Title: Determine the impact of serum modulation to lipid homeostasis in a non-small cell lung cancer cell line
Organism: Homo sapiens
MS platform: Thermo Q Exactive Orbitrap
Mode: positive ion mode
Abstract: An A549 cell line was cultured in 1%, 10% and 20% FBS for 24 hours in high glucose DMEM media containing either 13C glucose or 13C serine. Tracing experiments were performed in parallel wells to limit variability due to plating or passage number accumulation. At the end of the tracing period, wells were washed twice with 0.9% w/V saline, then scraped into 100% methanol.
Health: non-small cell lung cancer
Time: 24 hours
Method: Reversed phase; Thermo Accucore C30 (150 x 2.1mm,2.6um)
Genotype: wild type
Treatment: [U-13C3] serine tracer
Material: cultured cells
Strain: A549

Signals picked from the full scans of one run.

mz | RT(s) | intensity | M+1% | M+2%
360.149 | 2090 | 2.1e5 | - | -
352.897 | 2090 | 9.7e4 | - | -
362.926 | 2091 | 2.0e5 | - | -
294.938 | 2091 | 1.3e5 | - | -
258.110 | 2091 | 2.3e5 | - | -
556.859 | 2091 | 9.1e4 | - | -
213.160 | 2115 | 8.2e4 | - | -
229.155 | 2115 | 8.1e4 | - | -
203.176 | 2118 | 3.0e5 | 10 | -
205.191 | 2118 | 1.3e5 | - | -
217.191 | 2118 | 1.2e5 | - | -
220.040 | 2120 | 1.2e5 | - | -
278.233 | 2122 | 2.0e5 | 12 | -
234.207 | 2122 | 1.8e5 | 10 | -
264.217 | 2122 | 1.2e5 | 11 | -
262.201 | 2122 | 1.1e5 | - | -
247.202 | 2122 | 1.1e5 | - | -
246.207 | 2122 | 1.0e5 | - | -
231.171 | 2122 | 9.6e4 | - | -
201.160 | 2122 | 9.6e4 | - | -
248.222 | 2122 | 9.4e4 | - | -
232.155 | 2122 | 9.1e4 | - | -
259.202 | 2122 | 8.1e4 | - | -
218.175 | 2122 | 4.4e5 | 11 | 3
206.175 | 2122 | 2.2e5 | 11 | -
234.170 | 2122 | 2.2e5 | 10 | -
236.186 | 2122 | 2.1e5 | 11 | -
216.160 | 2122 | 2.0e5 | 8 | -
284.207 | 2122 | 2.0e5 | - | -
250.201 | 2122 | 1.9e5 | 10 | -
232.191 | 2122 | 1.6e5 | 12 | -
219.171 | 2122 | 1.6e5 | 9 | -
204.160 | 2122 | 1.4e5 | 11 | -
220.155 | 2122 | 1.3e5 | 9 | -
233.186 | 2122 | 1.3e5 | - | -
276.217 | 2122 | 1.2e5 | 13 | -
248.186 | 2122 | 1.2e5 | 10 | -
202.180 | 2122 | 1.1e5 | - | -
252.181 | 2122 | 1.1e5 | 9 | 10
217.155 | 2122 | 1.1e5 | - | -
261.217 | 2122 | 1.1e5 | - | -
230.175 | 2122 | 9.9e4 | - | -
202.144 | 2122 | 9.7e4 | - | -
250.165 | 2122 | 9.6e4 | - | -
222.170 | 2122 | 9.1e4 | - | -
224.150 | 2122 | 8.7e4 | - | -
206.139 | 2122 | 8.4e4 | - | -
215.176 | 2122 | 8.3e4 | - | -
280.098 | 2137 | 4.5e5 | - | -
201.009 | 2137 | 4.4e5 | - | -
379.015 | 2137 | 3.0e5 | - | -
234.019 | 2137 | 2.8e5 | - | -
261.067 | 2137 | 2.5e5 | - | -
238.051 | 2137 | 2.1e5 | - | -
408.789 | 2137 | 1.6e5 | - | -
318.793 | 2137 | 1.2e5 | - | -
363.791 | 2137 | 1.1e5 | - | -
381.801 | 2137 | 8.9e4 | - | -
284.207 | 2138 | 1.8e5 | 12 | -
236.186 | 2138 | 1.3e5 | - | -
250.201 | 2138 | 1.2e5 | - | -
278.233 | 2140 | 9.0e4 | - | -
234.207 | 2140 | 8.6e4 | - | -
220.039 | 2143 | 5.4e5 | - | -
280.097 | 2143 | 1.3e5 | - | -
201.009 | 2143 | 1.3e5 | - | -
261.066 | 2143 | 8.2e4 | - | -
